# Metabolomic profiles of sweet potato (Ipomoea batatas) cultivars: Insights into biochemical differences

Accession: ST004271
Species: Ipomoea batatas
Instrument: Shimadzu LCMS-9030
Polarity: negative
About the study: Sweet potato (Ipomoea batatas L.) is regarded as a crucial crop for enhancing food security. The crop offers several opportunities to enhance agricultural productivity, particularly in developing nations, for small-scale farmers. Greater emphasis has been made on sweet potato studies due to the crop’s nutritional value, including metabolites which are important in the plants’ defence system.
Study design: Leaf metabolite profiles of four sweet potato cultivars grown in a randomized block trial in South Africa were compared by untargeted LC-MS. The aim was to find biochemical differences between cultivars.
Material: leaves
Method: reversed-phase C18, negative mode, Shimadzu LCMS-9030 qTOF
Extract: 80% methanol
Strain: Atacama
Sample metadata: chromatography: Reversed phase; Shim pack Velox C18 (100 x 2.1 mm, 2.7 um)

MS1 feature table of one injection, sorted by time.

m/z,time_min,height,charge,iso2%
721.3666,10.16,1.1e3,-,-
739.5130,10.17,3.3e3,-,-
703.3570,10.17,1.9e3,1,-
998.5707,10.17,1.5e3,1,-
982.8053,10.17,1.2e3,-,-
982.7710,10.17,1.0e3,-,-
983.7527,10.17,1.1e3,-,-
981.8128,10.19,1.3e3,2,-
767.5339,10.23,9.8e2,-,-
585.3302,10.23,1.1e3,-,-
824.5871,10.26,9.8e2,-,-
688.5668,10.27,1.2e3,1,-
719.4884,10.28,1.6e3,-,-
446.3772,10.29,1.6e3,1,-
655.3906,10.31,1.3e3,-,-
758.7310,10.34,1.1e3,-,-
812.4638,10.36,3.6e3,1,-
752.5192,10.36,2.5e3,-,-
842.4958,10.36,1.6e3,-,-
827.5360,10.36,3.1e3,-,-
831.4775,10.36,2.6e3,1,-
775.5344,10.36,2.4e3,1,-
843.5013,10.37,1.0e3,-,-
811.5181,10.37,3.1e3,1,-
808.5362,10.37,2.4e3,1,-
878.5038,10.38,1.1e3,-,-
948.6006,10.38,1.1e3,-,-
795.5216,10.38,1.9e3,1,-
712.4249,10.39,1.1e3,-,-
811.4577,10.39,1.2e3,-,-
946.5955,10.40,2.9e3,-,-
761.5532,10.40,2.7e3,-,-
852.6203,10.41,3.3e3,-,-
712.4107,10.41,1.4e3,-,-
894.5199,10.42,1.1e3,-,-
912.6198,10.42,1.0e3,-,-
947.5985,10.43,2.1e3,-,-
853.6224,10.43,1.6e3,-,-
851.6237,10.44,3.7e3,-,-
814.4670,10.45,1.3e3,-,-
928.6367,10.45,1.1e3,-,-
816.6508,10.45,1.0e3,-,-
828.5393,10.46,1.1e3,-,-
795.4617,10.46,1.1e3,-,-
957.5819,10.48,1.2e3,-,-
824.5651,10.52,1.0e3,-,-
823.5599,10.58,2.1e3,1,-
145.9272,10.59,1.1e3,-,-
695.4604,10.61,3.0e3,-,-
789.5184,10.61,2.1e3,1,-
809.5004,10.62,2.6e3,-,-
821.5350,10.62,1.8e3,-,-
761.4398,10.62,1.6e3,-,-
884.4915,10.64,1.4e3,-,-
818.5075,10.67,2.4e3,-,-
883.4882,10.70,2.1e3,-,-
669.4515,10.73,1.1e3,-,-
667.4361,10.80,1.1e3,-,-
767.5335,10.83,2.5e3,-,-
787.5029,10.84,1.1e3,1,-
987.6284,10.85,3.7e3,-,-
768.5362,10.85,1.3e3,-,-
977.5997,10.89,1.0e3,-,-
988.6321,10.89,2.3e3,1,-
384.3573,10.91,1.1e3,-,-
383.3538,10.93,3.1e3,-,-
709.4739,10.95,2.6e3,-,-
784.5602,10.95,1.8e3,1,-
760.5596,10.96,1.1e3,-,-
775.4547,10.96,1.8e3,1,-
821.5356,11.00,1.1e3,-,-
145.9298,11.00,1.1e3,-,-
681.4518,11.04,1.3e3,-,-
809.5016,11.05,1.2e3,-,-
985.6044,11.05,2.3e3,-,-
671.4672,11.05,2.0e3,1,-
937.5924,11.06,1.3e3,-,-
844.5354,11.06,1.2e3,-,-
973.5688,11.07,2.7e3,-,-
974.5715,11.08,1.6e3,1,-
843.5321,11.09,2.1e3,-,-
742.5492,11.09,1.2e3,1,-
288.7785,11.10,1.0e3,-,-
832.5082,11.11,3.2e3,-,-
136.8915,11.17,1.5e3,-,-
195.8108,11.20,1.7e3,-,-
199.8049,11.21,1.0e3,-,-
197.8077,11.22,1.9e3,-,-
168.8360,11.30,9.9e2,-,-
174.9560,11.34,1.9e3,-,-
255.8228,11.38,1.2e3,-,-
172.8306,11.38,1.4e3,-,-
510.9636,11.40,1.2e3,-,-
243.9869,11.40,1.8e3,-,-
170.8330,11.40,1.6e3,-,-
196.8885,11.44,1.0e3,-,-
326.9039,11.47,1.1e3,-,-
162.8388,11.47,2.6e3,-,-
164.8359,11.47,1.0e3,-,-
338.8733,11.48,1.1e3,-,-
160.8418,11.48,3.3e3,-,-
207.8367,11.49,2.8e3,-,-
209.8337,11.49,1.1e3,-,-
163.8463,11.49,1.0e3,-,-
201.8893,11.51,1.1e3,-,-
205.8398,11.51,2.9e3,-,-
125.8728,11.51,1.6e3,-,-
225.8973,11.52,2.0e3,-,-
126.8806,11.52,1.1e3,-,-
258.9160,11.53,2.1e3,-,-
157.8628,11.53,1.4e3,-,-
211.9179,11.53,1.5e3,-,-
159.8597,11.54,1.0e3,-,-
215.8685,11.55,3.0e3,-,-
180.8994,11.56,3.0e3,-,-
320.8863,11.56,1.5e3,-,-
217.8655,11.56,2.0e3,-,-
232.7640,11.56,1.2e3,-,-
221.9469,11.57,3.5e3,-,-
135.9017,11.57,1.0e3,-,-
316.8015,11.58,2.0e3,-,-
342.8206,11.59,2.5e3,-,-
472.8345,11.59,1.5e3,-,-
404.8469,11.59,2.0e3,-,-
335.8624,11.59,1.7e3,-,-
318.7988,11.60,1.5e3,-,-
322.8800,11.61,1.8e3,-,-
136.8624,11.61,1.2e3,-,-
414.7561,11.61,1.0e3,-,-
178.9776,11.61,1.1e3,-,-
406.8558,11.61,1.1e3,-,-
420.8416,11.61,1.1e3,-,-
498.7847,11.62,3.2e3,-,-
172.8677,11.62,1.1e3,-,-
521.7744,11.62,1.4e3,-,-
328.8288,11.62,1.9e3,-,-
264.8746,11.62,1.2e3,-,-
334.8639,11.63,1.7e3,-,-
177.9567,11.64,1.1e3,-,-
470.8264,11.64,1.0e3,-,-
352.8540,11.65,2.2e3,-,-
170.8707,11.65,1.7e3,-,-
554.7203,11.65,1.3e3,-,-
424.8188,11.65,1.1e3,-,-
476.7759,11.65,1.0e3,-,-
502.7623,11.65,9.8e2,-,-
349.8672,11.65,9.7e2,-,-
474.7724,11.65,1.1e3,-,-
453.7871,11.65,2.3e3,-,-
102.9483,11.65,1.2e3,-,-
408.7904,11.66,1.2e3,-,-
484.8004,11.66,1.9e3,-,-
188.9330,11.66,1.0e3,-,-
482.7908,11.67,1.5e3,-,-
298.8348,11.67,1.5e3,-,-
312.8522,11.67,1.2e3,-,-
306.8654,11.67,1.0e3,-,-
337.8613,11.67,1.3e3,-,-
455.7942,11.68,1.2e3,-,-
308.8635,11.68,4.1e3,-,-
338.8639,11.68,2.4e3,-,-
492.7717,11.68,1.3e3,-,-
132.8675,11.69,2.7e3,-,-
424.7843,11.69,1.5e3,-,-
410.8062,11.70,1.6e3,-,-
191.9311,11.71,1.1e3,-,-
196.8869,11.72,2.3e3,-,-
375.8439,11.72,1.9e3,-,-
297.8277,11.72,1.0e3,-,-
395.7816,11.72,9.8e2,-,-
340.8347,11.73,1.6e3,-,-
386.8423,11.73,1.7e3,-,-
136.9095,11.73,1.4e3,-,-
338.8633,11.75,2.1e3,-,-
134.8650,11.75,2.8e3,-,-
484.8029,11.75,1.5e3,-,-
197.8982,11.75,1.1e3,-,-
192.9297,11.76,1.0e3,-,-
340.8360,11.79,1.3e3,-,-
309.8630,11.83,1.2e3,-,-
241.8874,11.94,1.2e3,-,-
392.7813,11.97,1.0e3,-,-
